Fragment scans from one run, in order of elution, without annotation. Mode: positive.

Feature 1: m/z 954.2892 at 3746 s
169.154 4; 237.077 100; 238.078 29; 239.073 16; 311.095 5; 318.738 4; 518.924 4; 929.066 4

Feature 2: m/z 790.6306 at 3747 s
184.007 100; 184.987 20; 186.045 4; 606.584 14; 650.714 6; 773.666 4

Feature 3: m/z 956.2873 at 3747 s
104.118 5; 107.920 4; 121.898 6; 140.015 5; 148.949 4; 162.841 5; 184.071 8; 237.077 100; 238.078 36; 239.073 50; 240.075 9; 319.130 5; 320.877 5; 378.197 5; 418.886 5; 473.881 5; 605.305 5; 742.975 4; 778.092 5; 778.564 6; 783.134 5; 898.635 5

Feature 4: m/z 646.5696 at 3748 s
240.250 14; 287.317 10; 288.283 19; 341.356 7; 342.266 13; 361.241 6; 389.320 35; 628.667 100; 629.597 50

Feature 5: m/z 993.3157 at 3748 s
283.283 20; 288.108 48; 304.182 32; 311.278 15; 324.967 50; 343.949 11; 360.200 9; 367.365 24; 382.237 16; 385.191 33; 386.848 7; 412.247 44; 438.417 17; 460.294 11; 612.469 55; 663.363 14; 667.569 43; 690.812 23; 737.553 37; 796.688 70; 810.573 66; 835.595 24; 841.550 45; 869.550 20; 874.557 33; 897.460 25; 906.577 38; 909.734 31; 917.807 68; 933.709 47; 934.550 83; 949.260 35; 951.633 33; 960.589 26; 975.400 58; 976.392 100

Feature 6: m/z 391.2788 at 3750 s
113.037 33; 148.919 100; 166.957 16; 261.033 18; 279.073 94; 294.335 22; 299.277 10; 317.300 9; 373.295 11

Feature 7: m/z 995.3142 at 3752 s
351.018 19; 368.394 87; 372.133 31; 386.250 100; 387.196 56; 389.268 38; 408.449 17; 414.320 30; 417.348 34; 610.512 20; 615.338 22; 652.696 29; 657.562 19; 710.563 16; 738.653 16; 803.714 29; 811.030 40; 811.829 83; 812.662 93; 816.807 16; 825.298 25; 840.736 29; 880.907 16; 906.879 19; 907.873 27; 912.843 20; 918.638 21; 921.811 36; 934.090 27; 934.968 31; 935.893 17; 936.712 19; 958.998 19; 976.948 30; 977.973 64; 978.622 21

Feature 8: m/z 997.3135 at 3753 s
206.902 4; 323.205 16; 429.070 16; 463.387 7; 577.056 11; 579.371 9; 610.494 12; 693.869 12; 713.882 7; 813.707 75; 814.692 100; 827.655 7; 920.221 32; 938.733 10; 980.074 4

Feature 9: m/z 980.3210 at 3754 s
237.059 10; 238.007 8; 342.123 7; 355.152 7; 373.225 15; 415.214 6; 562.873 6; 681.456 5; 767.683 5; 785.356 7; 801.278 15; 818.440 4; 877.637 6; 900.811 12; 903.205 100; 904.221 11; 906.449 6; 920.652 16; 936.028 5; 961.748 11; 962.674 6; 963.313 5

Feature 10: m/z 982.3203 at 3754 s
207.061 9; 237.075 99; 274.143 11; 326.988 20; 328.141 15; 341.062 16; 356.121 36; 371.164 31; 398.365 11; 429.223 34; 445.222 25; 504.133 9; 505.340 10; 519.242 12; 548.973 13; 593.130 39; 637.122 39; 640.906 13; 658.789 32; 685.913 10; 693.574 20; 711.024 8; 724.476 14; 773.190 15; 777.764 24; 789.011 47; 799.185 19; 832.696 22; 875.437 11; 904.951 100; 905.565 51; 923.801 36; 933.366 23; 939.954 19; 951.307 18; 964.952 35

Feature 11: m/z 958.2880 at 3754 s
237.140 4; 239.125 7; 908.317 13; 909.222 100

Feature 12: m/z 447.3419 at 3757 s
85.081 15; 99.042 15; 141.099 67; 149.008 6; 289.080 100; 307.116 26; 431.103 7

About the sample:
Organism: Mus musculus
Preparation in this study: Modified Folch chloroform-methanol-water extraction; lipid layer in methanol; nanoUPLC HSS T3 column, 90 min gradient; Velos Orbitrap, HCD and CID, positive mode.
Strain: C57BL/6J
Method: LC-MS/MS lipidomics, HSS T3 column, Velos Orbitrap, positive mode
Material: lung
Dataset: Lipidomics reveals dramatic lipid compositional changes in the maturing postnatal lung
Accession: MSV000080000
